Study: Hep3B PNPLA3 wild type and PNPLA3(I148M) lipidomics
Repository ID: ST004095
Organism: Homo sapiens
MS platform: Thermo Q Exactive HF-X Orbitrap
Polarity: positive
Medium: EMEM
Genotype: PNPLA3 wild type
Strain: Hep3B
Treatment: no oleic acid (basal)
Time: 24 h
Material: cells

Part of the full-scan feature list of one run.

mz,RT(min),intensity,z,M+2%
758.605,14.18,9.6e5,-,-
814.532,14.18,7.5e5,1,-
827.634,14.20,3.1e6,1,-
1120.771,14.20,1.4e6,1,30
769.590,14.20,1.1e6,-,-
888.647,14.21,4.7e6,1,-
1026.676,14.21,5.9e5,-,-
807.635,14.23,4.9e6,1,15
890.662,14.23,4.0e6,1,19
614.548,14.23,2.6e6,1,-
660.556,14.23,9.2e5,1,-
1558.176,14.23,9.0e5,1,-
914.661,14.23,7.4e5,-,-
884.617,14.23,6.9e5,-,-
665.511,14.23,6.6e5,-,-
850.570,14.23,5.8e5,-,-
796.620,14.24,6.7e6,1,12
574.555,14.24,2.8e6,1,-
818.601,14.24,9.6e5,-,-
782.652,14.24,8.5e5,1,-
804.629,14.24,6.0e5,-,-
592.566,14.26,3.1e6,1,-
852.646,14.26,9.2e5,-,-
872.615,14.26,8.3e5,1,-
214.375,14.27,1.3e6,-,-
571.460,14.27,8.0e5,-,-
610.539,14.29,4.9e6,1,-
862.631,14.29,4.7e6,1,-
626.514,14.29,1.6e6,1,-
1198.089,14.29,1.3e6,1,-
781.620,14.30,3.5e6,1,-
1398.148,14.30,2.9e6,1,-
636.555,14.30,2.5e6,1,-
822.636,14.30,2.4e6,1,21
299.258,14.30,1.6e6,-,-
570.547,14.30,1.2e6,1,-
853.588,14.30,1.0e6,-,-
849.617,14.30,8.5e5,-,-
853.649,14.30,8.5e5,-,-
667.526,14.30,8.2e5,-,-
1424.161,14.30,8.2e5,-,-
1600.217,14.30,7.6e5,-,-
820.584,14.31,7.2e6,1,-
605.584,14.31,3.9e6,1,-
346.333,14.31,1.3e6,-,-
844.581,14.31,1.0e6,-,-
681.580,14.31,7.9e5,-,-
946.572,14.31,7.3e5,-,-
826.572,14.33,4.7e6,-,-
662.571,14.33,2.1e6,1,-
800.554,14.33,1.7e6,1,-
938.676,14.33,1.3e6,-,-
1610.208,14.33,1.3e6,1,41
918.620,14.33,8.5e5,-,-
1372.133,14.33,7.7e5,-,-
413.784,14.33,6.1e5,-,-
756.635,14.34,2.4e6,1,-
852.586,14.34,1.3e6,-,-
1584.186,14.34,1.1e6,-,-
1587.210,14.34,9.4e5,1,-
738.622,14.34,8.7e5,-,-
806.638,14.34,8.1e5,-,-
468.389,14.34,7.9e5,-,-
1545.165,14.36,5.7e5,-,-
788.504,14.37,1.6e6,-,-
598.540,14.37,8.6e5,-,-
1605.246,14.37,6.8e5,-,-
1391.102,14.37,6.5e5,-,-
734.604,14.37,6.3e5,-,-
833.650,14.39,6.5e6,1,18
631.565,14.39,3.7e6,1,12
579.534,14.39,1.2e6,-,-
1586.204,14.39,1.2e6,-,-
1599.200,14.39,6.8e5,-,-
203.654,14.39,6.6e5,-,-
659.513,14.39,6.2e5,-,-
1560.191,14.40,4.1e6,1,-
1550.208,14.40,3.7e6,1,45
1602.239,14.40,2.9e6,1,60
794.566,14.40,2.4e6,1,-
214.373,14.40,2.2e6,-,-
814.704,14.40,1.4e6,-,-
1525.193,14.40,1.1e6,-,-
890.633,14.40,1.0e6,-,-
302.792,14.40,7.7e5,-,-
788.700,14.42,6.5e6,1,-
756.479,14.42,1.2e6,-,-
821.472,14.42,1.1e6,-,-
768.794,14.42,1.1e6,-,-
807.873,14.42,9.6e5,1,-
624.554,14.42,8.8e5,-,-
797.163,14.42,7.2e5,-,-
784.162,14.42,5.9e5,-,-
1576.225,14.43,6.6e6,1,50
795.132,14.43,3.8e6,-,-
782.177,14.43,3.7e6,-,-
1518.145,14.43,2.1e6,1,64
783.169,14.43,1.8e6,-,-
796.148,14.43,1.8e6,-,-
766.612,14.43,1.5e6,-,-
788.223,14.43,9.8e5,-,-
804.948,14.43,7.8e5,-,-
302.789,14.43,7.1e5,-,-
1572.192,14.43,6.6e5,-,-
1524.192,14.43,6.4e5,-,-
1508.161,14.45,3.3e6,1,57
644.494,14.45,1.3e6,-,-
788.201,14.45,1.1e6,-,-
788.775,14.45,1.0e6,-,-
812.716,14.45,7.8e5,-,-
816.591,14.45,7.4e5,-,-
1562.199,14.46,2.1e6,1,-
1557.156,14.46,1.2e6,-,-
791.666,14.46,8.9e5,-,-
1546.171,14.46,8.7e5,-,-
1558.239,14.46,8.1e5,-,-
816.680,14.46,7.8e5,-,-
764.566,14.46,7.8e5,-,-
808.665,14.48,2.8e6,1,-
789.550,14.48,2.5e6,-,-
752.571,14.48,1.6e6,-,-
740.639,14.48,1.3e6,-,-
688.520,14.48,1.0e6,-,-
1514.112,14.48,9.0e5,1,-
741.630,14.48,7.7e5,-,-
1569.163,14.49,1.0e6,-,-
1530.142,14.49,9.5e5,-,-
659.597,14.49,9.5e5,-,-
787.067,14.49,9.2e5,-,-
1556.158,14.50,1.3e6,-,-
1610.209,14.50,9.1e5,1,-
773.624,14.50,6.9e5,-,-
778.575,14.52,1.5e6,1,-
788.480,14.52,1.4e6,-,-
1337.866,14.53,6.8e6,1,27
1354.893,14.53,3.8e6,1,40
1359.848,14.53,2.2e6,1,37
1573.190,14.55,8.7e5,-,-
302.793,14.55,6.9e5,-,-
666.601,14.55,6.7e5,-,-
789.016,14.56,1.1e6,2,-
788.192,14.56,6.7e5,-,-
892.606,14.58,2.0e6,-,-
788.504,14.58,1.7e6,1,-
1172.764,14.58,1.6e6,1,-
214.370,14.58,1.4e6,-,-
1598.206,14.58,1.3e6,1,-
806.567,14.58,1.1e6,-,-
646.611,14.58,8.0e5,-,-
794.622,14.58,6.0e5,-,-
832.654,14.61,2.8e6,-,-
800.108,14.61,1.0e6,-,-
872.566,14.61,8.4e5,-,-
788.433,14.61,7.0e5,3,-
848.615,14.62,3.7e6,1,-
878.586,14.62,1.5e6,1,-
893.609,14.62,1.3e6,-,-
644.597,14.62,8.5e5,-,-
818.591,14.63,3.3e6,1,22
811.100,14.63,9.7e5,1,-
626.586,14.63,8.1e5,-,-
565.566,14.65,5.8e6,1,7
827.575,14.65,2.2e6,1,23
766.572,14.65,7.3e5,-,-
891.665,14.66,9.3e5,1,-
946.571,14.68,9.0e5,-,-
780.551,14.69,9.7e5,-,-
1584.193,14.69,8.5e5,1,90
809.587,14.69,8.1e5,-,-
764.640,14.69,7.5e5,-,-
1120.769,14.69,6.9e5,-,-
782.653,14.71,1.9e6,1,-
655.565,14.71,1.0e6,1,-
662.572,14.72,9.4e5,1,-
852.587,14.72,8.4e5,-,-
858.669,14.72,7.8e5,-,-
807.634,14.74,4.9e6,1,-
1333.832,14.74,2.1e6,1,28
1353.862,14.74,7.0e5,-,-
703.573,14.74,6.0e5,-,-
1311.851,14.75,4.9e6,1,30
1328.877,14.75,2.8e6,1,33
1294.362,14.77,9.1e5,1,-
988.730,14.78,2.7e6,1,19
570.457,14.78,2.0e6,-,-
1124.766,14.78,1.1e6,1,39
1010.711,14.78,5.8e5,1,-
667.527,14.78,5.7e5,-,-
844.607,14.80,2.8e6,1,17
902.816,14.80,8.6e5,-,-
341.305,14.82,9.1e5,-,-
686.572,14.84,6.3e6,1,-
707.499,14.84,2.0e6,1,-
669.545,14.84,7.4e5,1,-
271.151,14.84,7.2e5,-,-
691.527,14.85,3.9e6,1,-
860.615,14.88,1.3e6,1,-
1027.913,14.88,1.1e6,-,-
795.128,14.88,7.8e5,-,-
778.623,14.88,7.7e5,-,-
